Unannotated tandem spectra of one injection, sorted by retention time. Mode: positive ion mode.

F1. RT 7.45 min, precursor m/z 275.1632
- Vs, 50-100%: 275.1608
- S, 15-50%: 257.2669	230.1173
- M, 4-15%: 273.1986	254.1228	252.0521	247.1191	242.9912	239.9451	236.9825	236.0001	230.9552	214.9831	214.9176	195.0798	193.9779	179.0757	176.9800	174.0534	170.9247	169.9712	169.0979	163.1497	159.1153	140.1461	135.1149	133.9077	122.0240

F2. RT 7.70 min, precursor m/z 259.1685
- Vs, 50-100%: 259.1653
- S, 15-50%: 257.2509
- M, 4-15%: 257.1552	257.1328	249.0186	248.9527	246.0503	237.9424	230.1001	220.1393	218.1771	217.8833	214.1015	214.0228	185.1228	184.9875	183.0652	178.8993	174.1479	164.9288	162.9210	160.9860	159.1153	157.0959	154.9332	145.0990	143.0875	112.9970

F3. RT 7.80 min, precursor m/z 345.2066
- Vs, 50-100%: 343.2234	343.1916	253.0864	219.1728	180.9174
- S, 15-50%: 326.3124	309.8902	305.2134	283.1561	279.9170	274.2786	256.1795	256.0043	244.0969	243.2146	230.8493	205.1665	195.1076	183.1137	180.9442	163.0755	162.9743	152.0117	151.1100	135.0894	132.1014	123.0506	116.0704

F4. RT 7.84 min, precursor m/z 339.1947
- Vs, 50-100%: 339.1924
- S, 15-50%: 337.2300
- M, 4-15%: 337.1787	337.1041	333.0298	323.2280	323.1958	321.1882	319.2224	306.9578	301.2232	300.1031	294.0728	293.1180	283.1460	279.1716	272.9388	267.1469	265.1348	263.1674	247.1660	240.0314	237.9209	227.0675	204.9299	171.1173	151.1100	150.1306

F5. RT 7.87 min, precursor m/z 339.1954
- Vs, 50-100%: 339.1929
- S, 15-50%: 337.2680	337.2372	337.1064
- M, 4-15%: 337.1609	334.3203	333.1532	323.2208	300.1134	298.9871	298.0656	295.0702	283.2051	276.9349	275.1130	269.0369	265.1314	261.9742	247.1222	240.0838	236.8783	231.9149	209.9113	209.1623	163.0753	155.1042	147.1245	109.1001

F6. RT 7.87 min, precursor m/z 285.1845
- Vs, 50-100%: 285.1815
- M, 4-15%: 283.3101	283.1357	269.2621	269.1511	266.1265	265.1955	263.1351	262.0644	253.1211	248.9212	247.2192	241.0901	238.9718	230.1590	226.1772	226.1234	212.9440	204.9555	204.0590	194.9547	192.9978	183.1136	173.0989	171.1147	143.0851	141.1680	131.0034

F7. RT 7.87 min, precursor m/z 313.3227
- Vs, 50-100%: 313.3197
- M, 4-15%: 311.2580	311.1584	299.1902	296.9088	289.1349	280.2567	275.1097	273.1623	270.1871	265.2766	262.0708	246.9032	244.9620	242.9229	226.1294	211.1067	201.0623	184.1655	172.1732	172.0766	169.1004	167.0596	157.1033	142.1574	139.1113	123.1146	109.1047

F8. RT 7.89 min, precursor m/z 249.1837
- Vs, 50-100%: 249.1815
- M, 4-15%: 245.0616	235.0562	233.1392	232.9404	228.9602	228.1178	227.0130	226.1173	214.9146	213.1734	213.1211	211.1732	205.9396	203.9368	191.0288	186.9223	184.9522	172.1132	161.1324	155.0224	131.0831	131.0011	123.0351	113.9637

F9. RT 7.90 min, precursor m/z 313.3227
- Vs, 50-100%: 311.1949	296.2267	295.1868	283.1904	277.2131	275.1625	267.1404	265.1534	253.1211	247.8955	229.1062	225.1637	201.1949	172.1682	172.0636	142.1590	95.0908
- S, 15-50%: 293.8304	291.0941	273.1491	271.1202	261.1276	257.1168	215.0780	157.1033	153.1670	149.0109	137.0953

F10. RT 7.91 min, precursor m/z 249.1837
- Vs, 50-100%: 249.1824
- S, 15-50%: 220.9668
- M, 4-15%: 240.1330	233.0831	231.0065	224.9368	222.9741	216.0949	215.0926	205.0609	193.9944	187.0775	185.0253	184.9684	184.9495	183.1190	183.0786	180.9575	168.9400	166.9386	150.0135	149.0595	143.0422	142.0632	134.9991	133.0133	105.0703	98.9880

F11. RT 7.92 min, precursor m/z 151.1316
- Vs, 50-100%: 135.1038
- S, 15-50%: 151.1304	134.0959
- M, 4-15%: 136.1073	120.0806
- W, 0-4%: 148.1089	137.1139	135.0546	132.0030	123.0793	122.0977	122.0591	121.0837	118.0621	110.9731	106.0682	104.9072	73.9710

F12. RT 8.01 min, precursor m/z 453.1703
- Vs, 50-100%: 453.1658
- M, 4-15%: 451.3153	438.8541	437.1922	434.1017	413.2607	409.3053	401.9583	397.1766	396.3050	373.1627	372.8936	372.1369	362.0062	348.0289	342.2377	341.2333	326.0034	323.2102	298.0534	298.0327	283.2332	282.0254	280.0224	271.9632	223.9650	216.0629	201.0991

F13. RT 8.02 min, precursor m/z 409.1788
- Vs, 50-100%: 409.1756
- S, 15-50%: 254.0622	236.0521	214.0167	212.0153	194.0045	181.9617	179.9608	171.9695	169.9691	153.9547
- M, 4-15%: 379.1221	358.1128	341.2351	341.2213	340.1423	338.9798	324.2236	271.9337	264.2663	256.0645	255.0677	237.0469	224.0049	207.0866	196.0018	164.0203	108.9676

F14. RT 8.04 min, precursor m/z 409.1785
- Vs, 50-100%: 409.1768	254.0634
- S, 15-50%: 256.0577	236.0545	222.0143	214.0160	212.0161	194.0054	169.9708
- M, 4-15%: 407.2419	359.1454	340.0065	335.0486	285.2161	270.9664	267.9869	255.0716	248.1684	238.0495	231.2154	215.0166	213.0245	181.9646	179.9676	171.9665	170.9742	167.0854	108.9219

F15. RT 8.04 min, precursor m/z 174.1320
- Vs, 50-100%: 174.1299
- M, 4-15%: 164.9391	158.0753	153.0110	151.0881	151.0220	150.0125	140.0731	134.1128	132.9973	132.0808	132.0057	128.9863	119.0699	118.0665	112.9717	101.9483
- W, 0-4%: 159.0916

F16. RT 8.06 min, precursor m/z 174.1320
- Vs, 50-100%: 174.1309
- S, 15-50%: 132.0030	118.0684
- M, 4-15%: 172.0949	165.0720	160.0858	158.9798	158.0852	158.0076	150.0099	148.9794	148.0674	143.9864	138.9776	135.9303	133.9307	132.0785	131.0695	130.9624	125.9864	116.9748	115.9632

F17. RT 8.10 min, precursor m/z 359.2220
- Vs, 50-100%: 359.2191
- M, 4-15%: 357.2049
- W, 0-4%: 355.0797	323.2244	322.0697	321.2096	316.1646	312.0942	306.0275	303.2278	303.1608	298.1962	284.1482	258.1486	256.0648	213.0776	209.1335	208.1045	202.9376	197.1338	192.9729	167.1059	165.9732	153.0686	141.8475	135.0061	113.0944	105.0357

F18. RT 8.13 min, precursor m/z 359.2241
- Vs, 50-100%: 359.2249
- S, 15-50%: 357.2020
- M, 4-15%: 357.2739	347.1703	343.2208	337.2268	337.0814	332.8882	325.2312	316.9295	313.9992	301.1765	297.2690	293.9363	286.2151	285.1488	282.0988	272.1404	261.1727	255.1103	217.1993	210.1363	197.9477	185.1580	182.0837	174.9051	136.0696	91.0533

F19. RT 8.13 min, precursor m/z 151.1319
- Vs, 50-100%: 135.1039
- S, 15-50%: 136.1079	134.0963
- M, 4-15%: 151.1304	122.0960	121.0870	120.0801
- W, 0-4%: 146.0932	139.0644	137.1138	132.0055	123.0970	118.0657	108.0802	107.0734	106.0805	104.0041	103.0555	58.9333

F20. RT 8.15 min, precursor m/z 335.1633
- Vs, 50-100%: 335.1613
- M, 4-15%: 333.2091	333.1854	333.1533	316.1966	306.2922	295.1967	294.1957	293.9671	291.6785	291.0637	290.2527	273.2183	258.2798	247.1692	235.1295	234.9282	227.1151	217.1260	209.0674	203.0596	198.9880	182.1106	149.0936	149.0183	142.9495	121.0970	119.0872

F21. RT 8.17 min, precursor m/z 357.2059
- Vs, 50-100%: 357.2022
- S, 15-50%: 355.1833
- M, 4-15%: 355.2217	339.2583	339.2034	338.2181	319.1514	315.1889	314.1390	296.8849	295.1969	286.9429	285.1018	274.9283	267.2121	264.2665	261.7746	259.1345	229.1984	213.0690	212.0535	189.0782	166.9773	160.0959	159.0878	154.0774	146.0595	123.1147

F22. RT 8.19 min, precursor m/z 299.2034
- Vs, 50-100%: 299.2007	297.1284	283.0724	273.1789	261.2319	258.2535	257.2485	252.2386	247.0754	247.0504	240.2720	239.2366	229.0748	221.1297	211.1473	203.1334	197.1311	196.1738	195.1132	189.9330	169.1031	165.0669	159.1129	157.1034	154.0897	149.1034	140.9199	107.0894

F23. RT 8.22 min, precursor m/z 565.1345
- Vs, 50-100%: 140.1431
- S, 15-50%: 486.1511	420.1260	407.1619	351.0883	236.0367	172.1167	141.1459	139.1364
- M, 4-15%: 565.1404	562.6442	522.2011	488.9882	429.0658	409.1585	352.0808	350.0809	349.0793	349.0103	348.0125	319.9446	316.0267	315.1915	313.2872	274.0905	234.0399	138.1270	136.1091

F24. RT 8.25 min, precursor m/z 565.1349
- Vs, 50-100%: 140.1423	139.1350
- S, 15-50%: 486.1434	407.1587	365.1094
- M, 4-15%: 565.1356	518.7822	488.1475	423.1208	422.1350	421.1383	420.1297	409.1666	408.1692	380.0797	348.0013	334.0620	332.0372	315.1873	275.0932	255.0658	243.0842	234.0335	224.0155	172.1174	141.1445	129.0450	96.0801

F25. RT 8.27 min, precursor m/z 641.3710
- Vs, 50-100%: 641.3644
- S, 15-50%: 335.2151
- M, 4-15%: 639.3751	639.3248	582.0211	559.1326	558.1401	555.7917	549.8911	543.0986	534.7961	524.9925	521.9463	466.3413	465.3340	464.3193	453.1136	374.9098	363.2603	355.1396	332.1549	321.9661	316.0336	285.0210	276.1041	235.1416	212.0388	171.1146

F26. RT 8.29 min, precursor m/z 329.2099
- Vs, 50-100%: 329.2094
- S, 15-50%: 327.1963	229.9883	226.1832
- M, 4-15%: 327.2334	310.2651	301.1555	294.2809	291.1586	290.1577	287.2327	283.1459	282.9618	278.9222	277.1601	270.2394	268.2768	265.2538	247.0940	229.1229	212.9178	193.1250	186.0880	173.0910	146.9941	135.0523	131.0877	91.0476

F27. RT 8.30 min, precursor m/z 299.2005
- Vs, 50-100%: 282.2785
- M, 4-15%: 283.2805	257.2463	100.0752
- W, 0-4%: 297.1805	284.2828	275.2616	266.1329	261.1598	240.2708	238.2555	234.1448	225.1518	223.0246	214.1334	213.1299	207.0063	197.1309	193.1029	183.1136	173.1355	172.0871	162.0482	161.0971	136.1160	114.0232	112.1334	104.0711

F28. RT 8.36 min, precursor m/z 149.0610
- Vs, 50-100%: 135.1037
- S, 15-50%: 149.0590	134.0962	120.0814	105.0331
- M, 4-15%: 136.1077	115.0541	106.0017
- W, 0-4%: 147.1245	139.0597	132.0853	132.0056	124.0154	122.0996	121.0870	116.9662	107.0790	106.0623	106.0367	92.0759

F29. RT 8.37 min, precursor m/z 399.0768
- Vs, 50-100%: 399.0755
- S, 15-50%: 197.0124	160.9890	149.0583	105.0329
- M, 4-15%: 397.3985	381.2095	376.0012	374.1435	366.9948	360.9843	359.2206	358.9981	358.2029	357.2085	337.1013	315.1498	305.1230	303.1217	287.1282	261.1855	243.2145	207.1323	178.9974	157.1208	150.0623	117.9584	104.9786

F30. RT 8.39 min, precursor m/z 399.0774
- Vs, 50-100%: 399.0722
- S, 15-50%: 378.0084	377.0747	369.0029	368.0019	360.0094	342.9189	341.2110	339.2214	338.1154	337.9983	334.0874	321.9768	308.9239	308.1094	245.1862	235.0775	228.9091	215.0208	197.0105	179.0030	160.9885	151.0684	149.0592	105.0330
- M, 4-15%: 380.2620	371.0800	147.9875

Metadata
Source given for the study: mixed oral bacterial isolates
Instrument: maXis
Material: biofilm extract
Dataset: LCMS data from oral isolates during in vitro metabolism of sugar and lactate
